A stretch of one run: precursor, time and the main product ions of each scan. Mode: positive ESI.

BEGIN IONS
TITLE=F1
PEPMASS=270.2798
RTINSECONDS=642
270.2809 100
196.0791 10
138.9094 9
184.1046 6
204.9597 6
215.9949 6
84.0776 6
160.0209 6
260.8638 5
193.9144 4
END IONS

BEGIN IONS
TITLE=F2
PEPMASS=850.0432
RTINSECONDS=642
808.0001 100
850.0356 45
184.0733 30
808.9907 17
501.0143 10
119.9597 8
690.0351 8
675.9877 8
282.2775 8
218.9728 7
808.9342 7
765.1871 7
299.9290 7
339.9437 7
631.8129 7
778.4939 6
86.0962 6
415.0186 6
574.4461 6
87.0470 6
121.0354 6
284.8125 6
END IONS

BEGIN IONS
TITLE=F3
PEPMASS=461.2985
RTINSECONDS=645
461.3018 100
459.2843 50
169.0252 9
352.3400 9
338.2035 8
187.0387 8
442.7529 8
456.2481 7
123.1228 6
440.8072 6
172.9081 6
184.0773 6
425.9992 6
133.9720 5
149.1352 5
416.3334 5
436.7469 5
367.2872 5
404.7609 5
429.2906 5
191.0102 5
210.0896 5
END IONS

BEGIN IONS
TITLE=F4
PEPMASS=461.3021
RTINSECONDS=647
461.3046 100
459.2812 26
367.3230 14
181.0468 8
75.0452 7
410.1143 7
99.0794 7
288.8138 5
347.1816 5
441.3350 5
134.9819 5
307.2646 5
342.2736 5
190.9015 5
191.0060 5
177.9993 4
209.0136 4
402.3471 4
101.0735 4
198.9778 4
281.8667 4
435.9189 4
END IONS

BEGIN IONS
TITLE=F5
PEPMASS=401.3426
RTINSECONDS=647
401.3419 100
184.0736 11
399.3105 9
365.3174 7
377.0054 7
95.0872 6
157.1003 5
135.1101 5
353.8286 4
183.0880 4
82.0640 4
341.1228 4
399.2712 4
145.1042 4
186.0804 4
294.1586 4
119.0840 3
159.0570 3
246.2269 3
276.0341 3
272.9570 3
143.0859 3
END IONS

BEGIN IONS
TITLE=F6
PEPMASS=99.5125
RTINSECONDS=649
97.0105 100
79.0026 48
96.8888 39
98.0074 30
END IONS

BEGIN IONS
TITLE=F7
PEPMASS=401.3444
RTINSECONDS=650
401.3401 100
184.0759 19
379.0210 13
389.7644 12
95.0881 10
159.1221 10
216.9351 10
118.9596 10
381.9086 10
162.9109 9
308.9248 9
390.2593 9
155.0743 9
351.2916 9
381.7752 9
152.9629 9
341.2842 9
348.8175 9
254.1671 8
264.2738 8
77.0809 8
150.1053 8
END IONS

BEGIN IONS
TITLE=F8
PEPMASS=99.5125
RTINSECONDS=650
97.0088 100
99.5126 30
88.0033 18
95.5090 12
END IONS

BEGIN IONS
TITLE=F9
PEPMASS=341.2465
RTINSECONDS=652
341.2452 100
75.0443 23
339.2935 14
184.0708 13
235.9033 12
136.0521 11
297.1738 10
298.3164 10
310.8556 9
339.2512 9
140.9684 7
116.9811 7
275.2835 7
113.0602 6
122.9178 6
317.0044 6
END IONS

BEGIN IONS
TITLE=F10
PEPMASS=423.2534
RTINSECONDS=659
377.2224 100
395.2328 71
400.2373 67
341.2005 45
359.2085 41
174.9909 40
402.2343 31
397.2275 29
379.2200 25
203.0211 23
339.1681 22
173.0139 22
382.2267 22
378.2190 20
190.9991 18
398.2295 18
177.0079 17
217.0388 17
401.2357 17
185.0044 15
418.2347 15
116.9848 15
END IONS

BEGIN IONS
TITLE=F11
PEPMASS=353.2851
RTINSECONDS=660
353.2878 100
351.2287 15
308.9028 9
85.1017 9
157.0838 9
351.2612 9
187.0121 9
331.3056 8
117.0718 8
332.3094 8
331.2663 7
90.9752 7
121.0692 7
350.3565 6
131.0874 6
331.3874 6
75.0266 6
END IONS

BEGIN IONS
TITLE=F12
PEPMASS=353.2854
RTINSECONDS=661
353.2868 100
331.3122 21
351.2194 16
184.0711 13
351.2917 13
77.0071 12
239.2509 11
264.2668 10
333.3068 10
346.8307 8
332.2801 7
335.3256 7
265.1321 7
117.0768 7
151.0782 6
175.1359 6
271.9781 6
351.2537 5
314.1702 5
END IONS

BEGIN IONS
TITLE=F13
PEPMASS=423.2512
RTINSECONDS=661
395.2296 100
174.9906 77
377.2196 65
189.0024 57
400.2341 56
382.2247 51
359.2108 42
177.0078 38
421.2470 33
397.2257 29
178.9984 28
159.0141 24
203.0137 23
213.0469 22
181.0547 22
157.0347 21
337.1742 21
402.2326 21
379.2168 19
173.0140 19
191.0179 19
269.0884 18
END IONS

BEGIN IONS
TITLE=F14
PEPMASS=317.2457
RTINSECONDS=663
274.8769 100
126.0417 97
161.0078 82
152.1465 79
185.1345 79
254.9565 79
182.8184 55
299.3190 48
END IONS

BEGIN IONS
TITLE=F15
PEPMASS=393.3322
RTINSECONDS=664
393.3358 100
87.0436 10
383.2837 8
184.0730 8
264.2669 8
337.2687 7
248.1719 7
367.1367 6
223.2464 6
359.2912 6
185.1101 5
195.9988 5
262.1512 5
372.2103 5
391.3384 5
246.2216 4
329.2441 4
359.7690 4
237.1379 4
367.2289 4
201.1640 4
349.8070 4
END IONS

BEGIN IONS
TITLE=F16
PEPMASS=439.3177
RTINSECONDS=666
112.9981 100
439.3225 78
169.0258 55
327.3287 26
75.0443 26
328.3299 13
113.1333 10
95.0835 8
187.0376 8
296.9328 8
191.0262 8
268.2743 8
382.2671 8
85.0942 8
249.2508 7
373.2444 7
143.0071 7
331.1851 7
87.0458 7
425.2940 7
437.1926 7
111.1186 6
END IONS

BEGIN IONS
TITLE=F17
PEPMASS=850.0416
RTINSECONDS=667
807.9993 100
850.0301 33
184.0725 27
809.0105 19
675.9712 13
523.9553 9
184.0451 9
670.6168 9
807.9172 8
411.9568 8
519.1710 8
185.0664 8
455.9994 8
245.9394 8
789.5643 7
614.1240 7
183.9525 7
267.0793 7
310.3053 7
339.9365 7
427.3824 7
439.1400 7
END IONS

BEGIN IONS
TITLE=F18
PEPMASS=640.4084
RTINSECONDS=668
640.4137 100
637.9290 22
87.0436 8
638.4186 6
203.1279 3
145.0839 3
638.1918 2
365.1424 2
256.0784 2
279.8728 2
617.4089 2
638.6430 2
271.8596 2
462.3197 2
603.5280 2
267.0681 2
81.0311 2
117.0888 2
306.1478 2
622.0654 2
166.9176 2
213.1101 2
END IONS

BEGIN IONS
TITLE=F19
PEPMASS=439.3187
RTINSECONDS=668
169.0253 100
113.0002 99
439.3238 76
327.3265 26
75.0430 24
187.0378 13
437.3016 13
437.2672 12
436.8015 12
199.0325 9
109.1102 8
112.9018 8
249.2607 8
133.0943 8
170.0299 8
190.9265 7
251.9470 7
368.1871 7
95.0822 7
158.0124 7
173.9105 7
235.0943 7
END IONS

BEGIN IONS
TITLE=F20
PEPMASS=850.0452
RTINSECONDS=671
808.0013 100
850.0474 48
184.0760 19
809.0052 14
807.9161 10
693.9877 9
655.9686 8
847.6064 7
675.9348 7
675.9951 7
625.5162 6
725.4620 6
183.9996 6
319.9423 6
523.2219 6
118.9548 5
515.1957 5
544.9128 5
667.5684 5
527.0644 5
806.3511 5
184.0547 5
END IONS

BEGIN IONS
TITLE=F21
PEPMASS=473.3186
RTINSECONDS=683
473.3187 100
361.1955 66
305.1303 35
417.2507 35
249.0692 34
471.3302 15
362.1949 10
418.2531 7
362.1516 6
306.1335 5
169.2066 5
381.3103 5
432.7988 5
431.7993 4
295.0716 4
417.1767 4
438.3040 4
289.2023 3
404.7589 3
250.0516 3
248.8079 3
431.5030 3
END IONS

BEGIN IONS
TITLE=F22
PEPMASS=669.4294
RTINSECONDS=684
669.4258 100
667.4586 17
666.9653 13
87.0432 6
646.4330 4
475.2872 3
193.1508 3
229.1388 3
131.0522 3
666.8073 3
179.0481 2
608.5875 2
360.2046 2
628.6835 2
257.1422 2
245.1470 2
453.2629 2
650.6631 2
162.1353 2
507.8213 2
666.8871 2
587.8939 2
END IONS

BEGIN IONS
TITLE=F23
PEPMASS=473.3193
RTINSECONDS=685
361.1915 100
473.3200 88
249.0656 68
305.1313 61
417.2535 46
362.1975 41
471.3310 40
306.1130 18
250.0717 16
306.1348 15
419.2657 14
434.8280 11
125.8541 11
446.2318 11
319.1252 10
282.2504 9
361.1110 9
338.1541 8
325.9346 8
143.0219 7
403.7478 7
363.1853 7
END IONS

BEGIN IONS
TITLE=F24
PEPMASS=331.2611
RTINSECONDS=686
331.2628 100
127.0793 11
203.0348 7
329.1550 7
231.8613 6
308.9394 6
239.1079 6
285.8953 5
329.1264 5
293.0257 5
306.8758 5
328.9214 4
END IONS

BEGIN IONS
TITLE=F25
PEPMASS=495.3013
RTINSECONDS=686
495.3029 100
485.9458 9
462.8322 9
493.2421 8
463.7431 7
420.2621 6
127.0916 6
423.7149 6
412.7154 5
438.6991 5
184.0779 5
295.0313 5
358.7033 5
448.1126 5
115.9716 4
481.3016 4
493.4894 4
345.2218 4
431.1019 4
453.2490 4
233.8885 4
245.0800 4
END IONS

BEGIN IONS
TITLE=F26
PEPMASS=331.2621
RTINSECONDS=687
331.2631 100
162.9070 21
308.8955 12
241.1942 10
329.1581 10
266.8911 9
288.9554 8
294.2513 8
241.0897 8
291.2219 8
233.8683 7
238.0034 6
180.9186 6
288.9073 6
309.9171 6
261.8945 6
329.7471 6
232.8853 6
184.0706 5
222.9012 5
302.8259 5
174.9574 4
END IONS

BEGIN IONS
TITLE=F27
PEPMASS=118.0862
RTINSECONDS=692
118.0872 100
76.9317 3
END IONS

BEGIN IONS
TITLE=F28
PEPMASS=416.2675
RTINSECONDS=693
395.7567 100
404.7593 84
405.2575 50
396.2504 46
405.7538 30
396.7482 25
145.0494 22
397.2546 20
406.2655 19
97.0263 15
270.2791 14
406.7635 11
192.9648 9
193.0016 9
170.0649 8
395.8949 7
216.0324 7
157.0236 7
187.9977 7
164.9960 7
170.0141 7
244.0594 7
END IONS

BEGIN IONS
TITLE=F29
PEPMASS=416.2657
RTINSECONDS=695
395.7551 100
404.7589 77
405.7594 36
396.7535 24
405.2579 24
396.2513 18
204.0194 12
416.2623 10
97.0280 10
406.2604 10
404.7171 9
406.7554 9
397.7601 9
394.2585 8
397.2466 8
99.0414 7
397.2816 7
204.9991 7
396.0261 6
85.0265 6
234.0294 6
351.1669 6
END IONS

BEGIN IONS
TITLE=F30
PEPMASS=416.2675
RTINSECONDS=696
404.7563 100
395.7506 82
405.2594 35
396.2549 31
397.2540 31
405.7617 25
396.7564 21
416.2668 21
394.7544 13
394.2505 10
229.0685 10
414.2753 10
236.9918 9
406.2606 9
184.0762 8
179.0410 7
270.0952 7
396.9619 7
173.0159 7
246.9574 7
357.1345 7
394.9479 7
END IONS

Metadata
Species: Mus musculus
Acquired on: maXis
Treatment: Streptococcus with saline
Material: small intestine
Study: CalTech murine model autism study
